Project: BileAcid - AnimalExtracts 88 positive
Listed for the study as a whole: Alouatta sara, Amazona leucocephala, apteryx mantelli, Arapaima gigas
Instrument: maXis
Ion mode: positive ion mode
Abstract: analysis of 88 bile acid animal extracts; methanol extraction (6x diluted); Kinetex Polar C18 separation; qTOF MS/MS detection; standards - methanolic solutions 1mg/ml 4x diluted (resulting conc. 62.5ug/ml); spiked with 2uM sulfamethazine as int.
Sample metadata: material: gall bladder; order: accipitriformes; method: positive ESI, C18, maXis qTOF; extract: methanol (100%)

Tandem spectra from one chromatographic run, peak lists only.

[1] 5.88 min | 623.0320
**High [30-100%]** 477.989, 540.006, 558.017, 623.032
**Mid [5-30%]** 289.943, 331.954, 351.960, 353.956, 393.970, 413.977, 415.973, 455.987, 457.984, 475.992, 541.007
**Low [0-5%]** 125.992, 287.948, 290.928, 291.938, 373.965, 478.985, 559.019

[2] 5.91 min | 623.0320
**High [30-100%]** 477.988, 540.006, 558.015, 623.032
**Mid [5-30%]** 289.945, 331.955, 351.960, 353.956, 393.970, 413.976, 415.974, 455.987, 457.981, 475.993, 541.008
**Low [0-5%]** 125.994, 287.949, 290.930, 329.959, 395.968, 478.986, 559.020

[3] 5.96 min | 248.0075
**High [30-100%]** 124.087, 169.089, 170.969, 172.966, 248.006
**Mid [5-30%]** 165.111, 167.071, 168.082, 169.964, 170.093, 171.956, 171.974, 191.079
**Low [0-5%]** 133.048, 148.086

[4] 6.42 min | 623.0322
**High [30-100%]** 477.989, 540.006, 623.033
**Mid [5-30%]** 289.943, 331.953, 351.960, 393.970, 413.975, 415.972, 455.985, 475.993, 541.010, 558.017
**Low [0-5%]** 291.937, 352.942, 353.955, 373.962, 411.978, 457.979

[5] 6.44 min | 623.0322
**High [30-100%]** 477.991, 540.007, 623.033
**Mid [5-30%]** 289.945, 329.957, 331.955, 351.958, 393.970, 413.978, 415.973, 455.987, 457.985, 475.993, 541.009, 558.017
**Low [0-5%]** 269.938, 287.948, 333.949, 353.957, 373.961, 395.965, 478.985

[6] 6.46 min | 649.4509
**High [30-100%]** 649.449
**Low [0-5%]** 124.993, 184.073, 369.175, 375.203, 430.025, 481.264

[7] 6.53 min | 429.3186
**High [30-100%]** 429.318
**Mid [5-30%]** 311.294
**Low [0-5%]** 120.989, 142.938, 149.021, 150.021, 202.983, 261.132, 312.293, 324.326, 325.327, 326.332

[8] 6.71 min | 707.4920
**High [30-100%]** 707.490
**Mid [5-30%]** 184.073
**Low [0-5%]** 185.071, 212.172, 283.263, 322.267, 408.054, 423.170, 449.309, 487.135, 644.010

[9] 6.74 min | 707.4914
**High [30-100%]** 707.490
**Mid [5-30%]** 184.073
**Low [0-5%]** 151.069, 177.114, 185.077, 186.081, 280.283, 301.211, 376.246, 446.186, 478.966, 622.024

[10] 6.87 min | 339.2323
**High [30-100%]** 283.169
**Mid [5-30%]** 105.069, 121.103, 147.118, 172.957, 174.961, 175.114, 177.129, 284.175
**Low [0-5%]** 97.011, 107.084, 119.082, 176.114, 194.151, 277.124, 324.208

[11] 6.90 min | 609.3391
**High [30-100%]** 609.341
**Low [0-5%]** 184.073, 237.036, 253.134, 259.149, 261.046, 283.269, 298.803, 355.067, 527.360, 607.315

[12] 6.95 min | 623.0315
**High [30-100%]** 477.990, 540.006, 623.032
**Mid [5-30%]** 289.943, 291.937, 331.955, 351.962, 393.970, 413.978, 415.972, 455.987, 457.982, 475.994, 478.989, 541.009, 558.015
**Low [0-5%]** 269.934, 287.948, 290.927, 329.958, 353.954, 494.001

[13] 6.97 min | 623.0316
**High [30-100%]** 477.990, 540.006, 558.018, 623.032
**Mid [5-30%]** 269.937, 289.942, 331.953, 333.950, 351.960, 393.971, 413.977, 415.972, 455.986, 457.985, 475.993, 541.008, 559.016
**Low [0-5%]** 291.936, 311.949, 329.958, 353.958, 395.967

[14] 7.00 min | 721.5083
**High [30-100%]** 721.506
**Mid [5-30%]** 184.074
**Low [0-5%]** 96.997, 104.103, 146.984, 311.951, 355.190, 542.493, 577.513, 600.351, 666.521

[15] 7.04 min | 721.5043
**High [30-100%]** 721.507
**Mid [5-30%]** 158.116, 184.072, 353.261, 447.196, 542.490, 666.485
**Low [0-5%]** 137.035, 227.087, 252.203

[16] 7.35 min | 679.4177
**High [30-100%]** 679.418
**Mid [5-30%]** 184.072
**Low [0-5%]** 102.067, 146.984, 149.066, 164.113, 185.074, 338.248, 402.240, 620.396

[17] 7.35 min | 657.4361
**High [30-100%]** 163.112, 267.121, 323.183, 415.176
**Mid [5-30%]** 107.050, 147.083, 149.059, 184.071, 219.173, 220.180, 268.125, 324.187, 325.192, 433.182, 471.229, 527.297, 528.303
**Low [0-5%]** 161.079, 259.169, 268.153, 379.250, 655.415

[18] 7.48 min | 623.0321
**High [30-100%]** 477.989, 540.006, 623.032
**Mid [5-30%]** 289.945, 331.954, 351.960, 353.957, 393.970, 413.977, 415.972, 455.987, 457.983, 475.994, 541.008, 558.017
**Low [0-5%]** 269.937, 287.947, 311.949, 333.951, 373.967, 395.967, 478.988

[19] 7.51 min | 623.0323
**High [30-100%]** 477.990, 540.006, 558.015, 623.032
**Mid [5-30%]** 289.944, 331.954, 351.960, 353.958, 393.971, 413.975, 415.972, 455.987, 457.982, 475.992, 541.009, 559.025
**Low [0-5%]** 125.991, 269.938, 287.949, 290.930, 333.951, 373.964

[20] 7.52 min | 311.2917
**High [30-100%]** 228.233
**Mid [5-30%]** 229.236
**Low [0-5%]** 149.119, 177.122, 210.220, 214.874, 230.237, 266.110, 309.151

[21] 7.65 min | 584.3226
**High [30-100%]** 167.993
**Mid [5-30%]** 168.998, 169.989, 187.149, 197.136, 199.150, 215.182, 253.201, 255.208, 281.231, 363.307, 364.304, 381.313
**Low [0-5%]** 109.100, 147.119, 201.163, 227.176, 252.188, 382.313, 558.024, 566.307, 584.320

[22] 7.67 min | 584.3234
**High [30-100%]** 167.994
**Mid [5-30%]** 161.135, 168.996, 169.992, 173.131, 199.145, 201.165, 203.179, 213.164, 253.195, 255.212, 267.216, 281.225, 307.241, 363.304, 364.309, 381.317, 566.313, 584.327
**Low [0-5%]** 109.103, 133.102, 135.013

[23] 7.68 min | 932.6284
**High [30-100%]** 462.269, 463.274
**Mid [5-30%]** 184.075, 255.208, 319.242, 337.255, 363.304, 381.308, 382.316, 480.274, 481.285, 498.289
**Low [0-5%]** 265.193

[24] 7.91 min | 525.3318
**High [30-100%]** 525.336
**Mid [5-30%]** 183.068, 467.290, 522.610, 523.597
**Low [0-5%]** 125.095, 145.100, 184.073, 270.284, 277.119, 282.281, 318.151, 466.289, 523.349

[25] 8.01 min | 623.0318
**High [30-100%]** 477.988, 540.006, 558.016, 623.032
**Mid [5-30%]** 289.942, 290.927, 331.956, 351.960, 373.965, 393.970, 395.967, 413.977, 415.972, 455.988, 457.981, 475.994, 541.009, 559.018
**Low [0-5%]** 269.937, 329.957, 353.956, 478.988

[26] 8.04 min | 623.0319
**High [30-100%]** 477.988, 540.006, 558.016, 623.032
**Mid [5-30%]** 287.950, 289.942, 291.938, 331.954, 351.958, 373.964, 393.972, 413.975, 415.972, 455.988, 457.982, 475.993, 478.985, 541.008, 559.018
**Low [0-5%]** 269.937, 333.949, 353.956

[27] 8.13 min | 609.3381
**High [30-100%]** 609.339
**Mid [5-30%]** 216.133, 413.271
**Low [0-5%]** 112.088, 177.074, 221.116, 283.261, 329.303, 606.441, 607.344, 607.394

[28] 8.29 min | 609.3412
**High [30-100%]** 609.339
**Mid [5-30%]** 149.096, 169.083, 190.124, 217.118, 258.150, 276.161, 277.163, 322.170, 336.180, 364.184, 434.286
**Low [0-5%]** 189.138, 218.123, 409.300, 606.396, 606.440

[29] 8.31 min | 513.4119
**High [30-100%]** 513.412
**Mid [5-30%]** 256.266, 283.261, 511.298
**Low [0-5%]** 228.226, 257.267, 274.278, 275.186, 284.264

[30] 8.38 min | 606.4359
**High [30-100%]** 322.163, 434.290
**Mid [5-30%]** 133.107, 176.108, 177.129, 189.126, 193.071, 217.120, 230.157, 258.149, 276.158, 277.162, 304.154, 323.171, 388.283, 435.295, 546.407, 604.423, 606.428
**Low [0-5%]** 192.064, 199.116, 250.175

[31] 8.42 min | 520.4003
**High [30-100%]** 191.105, 250.142, 520.403
**Mid [5-30%]** 149.100, 173.093, 177.091, 181.121, 190.123, 204.139, 208.132, 209.118, 232.138, 251.140, 278.138, 296.158, 408.277, 517.383, 518.389
**Low [0-5%]** 102.128, 208.053, 262.250, 283.181

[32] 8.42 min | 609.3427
**High [30-100%]** 609.342
**Mid [5-30%]** 97.065, 283.256, 295.123, 304.162, 322.166
**Low [0-5%]** 109.103, 184.068, 255.116

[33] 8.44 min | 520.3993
**High [30-100%]** 250.146, 278.136, 296.150, 517.384
**Mid [5-30%]** 131.089, 149.094, 163.109, 190.121, 191.111, 208.132, 209.113, 210.118, 232.132, 235.237, 237.117, 251.150, 279.142, 297.150, 408.271, 518.393, 520.398
**Low [0-5%]** 294.087

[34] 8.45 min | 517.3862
**High [30-100%]** 191.105, 250.145, 517.384
**Mid [5-30%]** 163.076, 173.130, 209.117, 232.134, 278.137, 296.148, 408.284, 515.381, 515.425
**Low [0-5%]** 101.073, 124.068, 153.051, 163.108, 167.100, 237.109, 283.265, 335.233, 335.259

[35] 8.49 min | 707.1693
**High [30-100%]** 184.073, 707.168
**Mid [5-30%]** 167.058, 185.074, 223.063, 224.061, 225.061, 227.040, 285.016, 287.008, 299.063, 300.056, 301.055, 355.071, 356.075, 357.071, 358.062, 360.029, 361.028, 372.097, 375.082, 431.084

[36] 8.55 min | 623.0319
**High [30-100%]** 477.989, 540.006, 558.017, 623.032
**Mid [5-30%]** 289.943, 331.955, 351.960, 393.970, 413.976, 415.973, 455.987, 457.985, 475.993, 541.008
**Low [0-5%]** 125.992, 287.948, 290.926, 291.939, 353.955, 373.964, 395.968, 478.992

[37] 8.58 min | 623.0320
**High [30-100%]** 477.990, 540.007, 558.016, 623.032
**Mid [5-30%]** 287.948, 289.943, 331.953, 351.962, 393.972, 413.977, 415.972, 455.989, 475.995, 541.008
**Low [0-5%]** 269.937, 291.940, 329.958, 353.957, 395.965, 411.979, 457.982, 559.020

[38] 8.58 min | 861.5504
**High [30-100%]** 415.175, 471.237, 527.299
**Mid [5-30%]** 149.060, 163.112, 219.171, 267.123, 416.179, 472.242, 473.242, 528.303, 563.230, 564.234, 581.239, 583.363, 619.292, 620.291, 675.355, 676.357, 731.414
**Low [0-5%]** 529.303, 582.247

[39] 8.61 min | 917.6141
**High [30-100%]** 259.169, 415.176, 471.240, 527.301
**Mid [5-30%]** 203.106, 219.176, 260.173, 261.176, 416.185, 464.284, 465.286, 472.243, 528.300, 563.228, 564.235, 581.242, 582.236, 583.365, 584.360, 620.287, 637.304, 675.351

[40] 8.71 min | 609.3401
**High [30-100%]** 609.343
**Mid [5-30%]** 123.114, 181.083, 283.260, 355.065
**Low [0-5%]** 191.035

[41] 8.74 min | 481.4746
**High [30-100%]** 226.217, 282.279
**Mid [5-30%]** 137.139, 198.189, 225.232, 227.219, 243.249, 281.299, 283.284, 299.301, 306.318, 310.315
**Low [0-5%]** 163.001, 228.228

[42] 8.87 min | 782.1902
**High [30-100%]** 184.074, 782.184
**Mid [5-30%]** 146.985, 168.058, 225.036, 226.069, 285.009, 287.005, 299.058, 300.062, 301.057, 355.072, 356.068, 357.066, 359.029, 359.066, 360.023, 361.025, 362.028, 363.026, 373.096, 577.523

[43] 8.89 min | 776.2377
**High [30-100%]** 184.074, 355.072, 359.029
**Mid [5-30%]** 167.056, 185.078, 223.060, 225.041, 239.092, 285.002, 287.012, 299.059, 300.059, 301.071, 356.070, 357.069, 360.041, 361.029, 371.102, 373.079, 387.293, 415.039, 429.084

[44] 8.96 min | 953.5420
**High [30-100%]** 563.229, 619.290, 675.349, 731.418
**Mid [5-30%]** 107.050, 149.061, 163.114, 201.089, 205.121, 415.172, 471.239, 564.228, 565.238, 620.300, 621.291, 676.351, 677.370, 711.266, 712.284, 729.291, 732.411
**Low [0-5%]** 184.077

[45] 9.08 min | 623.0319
**High [30-100%]** 477.989, 540.006, 558.017, 623.032
**Mid [5-30%]** 289.941, 331.954, 351.961, 393.971, 413.976, 415.971, 455.988, 457.984, 475.994, 478.989, 541.007
**Low [0-5%]** 269.939, 287.948, 329.958, 352.946, 353.955, 395.966, 559.019

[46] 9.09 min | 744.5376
**High [30-100%]** 744.538
**Mid [5-30%]** 184.074, 229.190, 234.152, 235.161, 244.133, 262.149, 263.148, 290.141, 300.057, 308.156, 322.179, 460.274, 573.382, 632.404, 633.411, 683.492, 684.513, 685.506, 742.527
**Low [0-5%]** 175.095, 331.132

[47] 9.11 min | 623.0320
**High [30-100%]** 477.989, 540.006, 558.016, 623.032
**Mid [5-30%]** 125.993, 287.948, 289.943, 331.953, 351.960, 353.955, 393.971, 413.977, 415.971, 455.987, 457.982, 475.993, 478.990, 541.009
**Low [0-5%]** 290.928, 291.940, 329.958, 395.967

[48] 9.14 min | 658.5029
**High [30-100%]** 658.499
**Mid [5-30%]** 95.085, 434.261, 544.362, 546.374, 547.378, 656.483
**Low [0-5%]** 135.122, 225.080, 249.254, 282.273, 307.081, 322.122, 471.930, 535.212, 545.379, 615.017, 655.506

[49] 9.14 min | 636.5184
**High [30-100%]** 192.140, 236.128, 264.125
**Mid [5-30%]** 150.093, 163.113, 168.104, 190.122, 191.105, 191.128, 218.120, 262.099, 264.069, 265.125, 282.133, 283.137
**Low [0-5%]** 179.115, 219.122, 220.127, 238.127, 259.166, 557.098, 633.453

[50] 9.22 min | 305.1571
**High [30-100%]** 305.156
**Mid [5-30%]** 212.239, 303.137, 303.175

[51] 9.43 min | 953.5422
**High [30-100%]** 563.228, 564.231, 619.290, 675.351
**Mid [5-30%]** 107.049, 149.059, 163.113, 205.122, 415.176, 471.240, 527.306, 565.234, 620.294, 621.301, 676.355, 677.354, 729.288, 731.413, 732.420
**Low [0-5%]** 267.127, 416.180, 730.293

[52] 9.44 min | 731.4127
**High [30-100%]** 163.111, 731.413
**Mid [5-30%]** 107.047, 149.059, 159.082, 164.116, 185.100, 205.124, 241.064, 563.230, 569.313
**Low [0-5%]** 108.050, 143.107, 310.301, 564.242

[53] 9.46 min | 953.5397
**High [30-100%]** 563.228, 564.231, 619.292, 675.350, 731.417
**Mid [5-30%]** 149.059, 163.112, 205.120, 267.124, 415.172, 416.178, 471.238, 565.236, 620.290, 621.290, 676.356, 732.411
**Low [0-5%]** 107.050, 150.063, 527.299, 729.291, 767.346

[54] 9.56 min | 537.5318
**High [30-100%]** 282.280
**Mid [5-30%]** 175.019, 281.297, 283.286, 299.302
**Low [0-5%]** 97.059, 97.100, 223.204, 233.121, 253.029, 264.260, 265.271, 280.263, 291.158, 307.108, 309.107, 309.140, 310.312, 361.142, 401.186, 414.216

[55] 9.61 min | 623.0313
**High [30-100%]** 477.989, 540.006, 558.017, 623.031
**Mid [5-30%]** 289.942, 331.954, 351.961, 353.956, 393.971, 413.975, 415.973, 455.988, 457.982, 475.994, 541.009
**Low [0-5%]** 269.938, 287.947, 291.939, 311.948, 329.959, 373.965, 478.991

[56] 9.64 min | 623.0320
**High [30-100%]** 477.990, 540.006, 623.032
**Mid [5-30%]** 289.942, 291.938, 331.955, 351.959, 393.972, 413.976, 415.972, 455.987, 457.983, 475.994, 541.011, 558.018
**Low [0-5%]** 269.936, 287.948, 290.927, 329.957, 353.953, 395.966, 559.016

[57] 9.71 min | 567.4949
**High [30-100%]** 282.279, 310.312, 567.501
**Mid [5-30%]** 281.291, 283.283, 309.327, 311.312, 327.344
**Low [0-5%]** 111.044, 284.294, 299.306, 312.327, 419.031, 457.251

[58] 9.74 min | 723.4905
**High [30-100%]** 495.265, 496.269, 551.328, 552.331, 607.391, 608.395, 663.453, 685.435
**Mid [5-30%]** 439.202, 553.334, 609.397, 664.455, 686.437
**Low [0-5%]** 440.205, 497.274, 665.459

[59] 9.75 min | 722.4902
**High [30-100%]** 495.265, 551.328, 552.332, 607.391, 608.394, 663.453
**Mid [5-30%]** 439.203, 496.269, 553.335, 609.398, 664.457, 685.435
**Low [0-5%]** 440.206, 497.275, 665.460

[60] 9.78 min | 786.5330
**High [30-100%]** 124.088, 495.266, 551.330, 607.390
**Mid [5-30%]** 125.081, 184.074, 439.202, 496.270, 552.335, 608.394, 663.451, 664.461
**Low [0-5%]** 123.095, 553.322, 609.401, 665.458

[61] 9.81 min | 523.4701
**High [30-100%]** 523.470
**Mid [5-30%]** 347.258
**Low [0-5%]** 96.091, 178.986, 187.134, 261.222

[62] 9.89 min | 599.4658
**High [30-100%]** 599.462
**Low [0-5%]** 139.096, 147.063, 188.125, 219.018, 558.002, 597.325

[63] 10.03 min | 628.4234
**High [30-100%]** 572.373, 573.381, 574.371
**Mid [5-30%]** 249.085, 309.066, 311.080, 313.072, 320.086, 327.093, 353.120, 529.316, 530.321, 532.326, 543.336, 575.370, 585.382, 587.398, 588.403, 589.400, 605.411, 607.405, 625.045
